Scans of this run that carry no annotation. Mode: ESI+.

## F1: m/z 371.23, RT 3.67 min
strong (>30%): 133.0138 177.0117 221.0640 283.2325 327.2413
medium (5-30%): 175.0874 239.1475 265.1021 353.1144
weak (<5%): 177.9827 266.1000 309.1214 328.2292 341.2383

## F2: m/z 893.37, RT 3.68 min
strong (>30%): 555.2856 583.2268 614.4964 615.2570
medium (5-30%): 833.4126
weak (<5%): 556.3414 584.3372 613.4212 616.3553

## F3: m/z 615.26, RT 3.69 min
strong (>30%): 555.2936 583.2663
medium (5-30%): 481.2437 582.2558
weak (<5%): 554.2619

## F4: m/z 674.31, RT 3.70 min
strong (>30%): 214.0492 299.2231
medium (5-30%): 199.0497 215.1019
weak (<5%): 297.2034 298.3138 376.2727 445.4788 489.3873 533.4088

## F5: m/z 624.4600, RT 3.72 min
strong (>30%): 327.2162 467.2696 564.5105 589.4062 607.5308
medium (5-30%): 221.1064 229.1474 273.1267 333.3220 453.4327 481.3271 563.2896 565.5367 606.8508

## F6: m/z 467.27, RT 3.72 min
strong (>30%): 177.1275 327.1910
medium (5-30%): 132.9704 221.1084 229.1422 272.9456 309.0569
weak (<5%): 184.9142 283.2430 379.3254 423.3304

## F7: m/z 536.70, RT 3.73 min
strong (>30%): 284.3120
medium (5-30%): 239.1263 285.3144 311.2715 365.1989 379.2173 519.2501 520.3340
weak (<5%): 282.3526 323.2425 366.3342 380.2243 503.1734 517.4486

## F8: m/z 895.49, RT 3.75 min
strong (>30%): 615.3105 616.2945
medium (5-30%): 555.3025 556.3071 557.3147 583.2498 584.2775 585.3960 614.4796 617.2839
weak (<5%): 833.3889 834.4358

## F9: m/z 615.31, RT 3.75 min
strong (>30%): 555.2571 556.2880 583.3049 584.3724
medium (5-30%): 481.2602 482.2554 582.2729
weak (<5%): 483.2524

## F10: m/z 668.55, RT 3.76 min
strong (>30%): 371.2950 511.2804
medium (5-30%): 221.1114 265.0276 273.1819 283.2377 327.2178 372.3021 512.3439 651.3493
weak (<5%): 239.1734 309.3314 353.2681 423.1628

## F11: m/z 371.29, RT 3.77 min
strong (>30%): 133.0617 176.9983 327.3635
medium (5-30%): 221.0367 264.9382 283.0833 353.2037
weak (<5%): 195.0934 214.1919 239.1051 266.0598 308.9474

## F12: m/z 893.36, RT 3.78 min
strong (>30%): 615.2783
medium (5-30%): 555.2990 556.3015 583.2944 613.2691 614.3051 616.3686
weak (<5%): 584.2632 833.4295

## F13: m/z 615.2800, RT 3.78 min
strong (>30%): 555.2590 583.2868
medium (5-30%): 481.2070 554.2444 582.4984 584.2392
weak (<5%): 482.2346 541.2161 556.2828

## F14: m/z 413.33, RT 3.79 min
strong (>30%): 301.1264 381.1678
medium (5-30%): 170.9594 285.1962 302.1638 337.1940 349.2665 351.2755 369.2298 382.2404 383.2284 395.2811 397.3159
weak (<5%): 189.0011

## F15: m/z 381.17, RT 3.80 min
strong (>30%): 349.0684 351.3406
medium (5-30%): 146.9976 294.1304 305.9293 308.2829 319.2506 333.9339 337.3255 339.3811 352.3311 363.1676 367.1922
weak (<5%): 129.1193

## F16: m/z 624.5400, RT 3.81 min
strong (>30%): 327.2543 333.2852 467.2380 564.5163 607.4456
medium (5-30%): 221.1343 229.0573 273.0680 453.3451 468.4023 481.3444 565.5562 589.3758 606.7768

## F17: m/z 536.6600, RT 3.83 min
strong (>30%): 239.1998 365.3208 379.1923 519.1320
medium (5-30%): 282.1682 311.3588 327.3738 355.3681 366.3156 369.3555 449.9943 505.2487 517.3823 520.2582

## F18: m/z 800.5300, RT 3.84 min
strong (>30%): 265.1537 267.1761 273.0391 309.1010 311.2189 378.2144 405.2635 422.2320 423.2319 449.1591 466.2476 493.1368 781.4807 782.4518

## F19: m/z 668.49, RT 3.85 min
strong (>30%): 371.2035 511.3134
medium (5-30%): 221.1447 265.1139 273.0926 283.1406 327.2435 372.2216 512.4282 651.2513
weak (<5%): 223.1906 229.0743 309.1167 423.2601

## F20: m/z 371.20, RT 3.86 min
strong (>30%): 133.0785 177.0468 265.1253 283.2536 327.2181
medium (5-30%): 175.0919 220.9610 239.2819 309.1464 353.1107
weak (<5%): 130.9809 357.3624

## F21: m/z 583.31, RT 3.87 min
strong (>30%): 547.5803 565.4228
medium (5-30%): 221.1856 283.2662 329.3810 349.2406 371.2713 375.3546 411.3668 423.3397 427.3703 491.4464 509.4805 555.3057

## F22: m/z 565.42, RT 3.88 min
strong (>30%): 509.4147 547.4905
medium (5-30%): 221.0888 325.3232 357.3091 373.1686 409.4610 411.3946 425.2383 445.4407 453.4352 465.3577 467.4966 481.3847

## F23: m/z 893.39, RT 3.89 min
strong (>30%): 614.2274 615.2426
medium (5-30%): 555.2475 556.2691 583.2896 613.2631 616.2885
weak (<5%): 584.3566 833.4183

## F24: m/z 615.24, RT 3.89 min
strong (>30%): 554.3596 555.2894 583.3101
medium (5-30%): 481.1909 582.4702
weak (<5%): 538.3093 556.2646 584.2357

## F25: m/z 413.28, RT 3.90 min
strong (>30%): 301.2534 381.1776
medium (5-30%): 170.9897 188.9700 302.2276 337.2649 340.2462 351.2484 369.3188 382.2331 383.3110 395.4064 397.3660
weak (<5%): 398.3646

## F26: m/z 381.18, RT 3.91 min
strong (>30%): 349.2024 351.2673
medium (5-30%): 196.1311 257.1751 308.3661 317.0612 319.1481 320.3767 323.2090 334.3594 348.1770 352.2642 363.0856 367.3801

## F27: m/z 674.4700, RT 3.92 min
strong (>30%): 299.1654
medium (5-30%): 199.1181 214.0295 215.1812 300.2518
weak (<5%): 297.1759 376.2527 401.3745 445.4220 489.2207 533.4061 657.3046

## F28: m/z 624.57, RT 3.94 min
strong (>30%): 327.2611 340.4011 467.2932 564.4625 607.4554
medium (5-30%): 221.1245 229.1357 273.0359 311.3458 333.2211 453.4141 565.5406 589.3818 606.8127

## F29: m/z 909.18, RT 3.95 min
strong (>30%): 613.2928
medium (5-30%): 630.4410 631.2317 891.3397
weak (<5%): 553.2604 629.1586 890.6070

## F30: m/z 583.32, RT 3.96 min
strong (>30%): 547.3835 565.3670
medium (5-30%): 221.0607 275.2701 283.2709 329.3344 349.2807 375.3098 409.3019 411.2865 425.3868 427.4614 473.3435 491.5019

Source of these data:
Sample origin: Pelagomonas sp.
Mass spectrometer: LTQ XL
Preparation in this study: Total lipid extracts of phytoplankton cultures analysed by LC-MS on an LTQ XL in positive ion mode.
Study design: Total lipid extracts of five marine eukaryotic phytoplankton cultures were profiled by intact polar lipid mass spectrometry in positive mode. The design compares lipid profiles across different phytoplankton species, with one Pelagomonas culture grown without iron.
Medium: iron-free medium
Extract: total lipid extract
Method: LTQ XL, positive mode
Strain: CCMP1756
Dataset: Eukaryotic marine phytoplankton cultures total lipid extracts positive mode
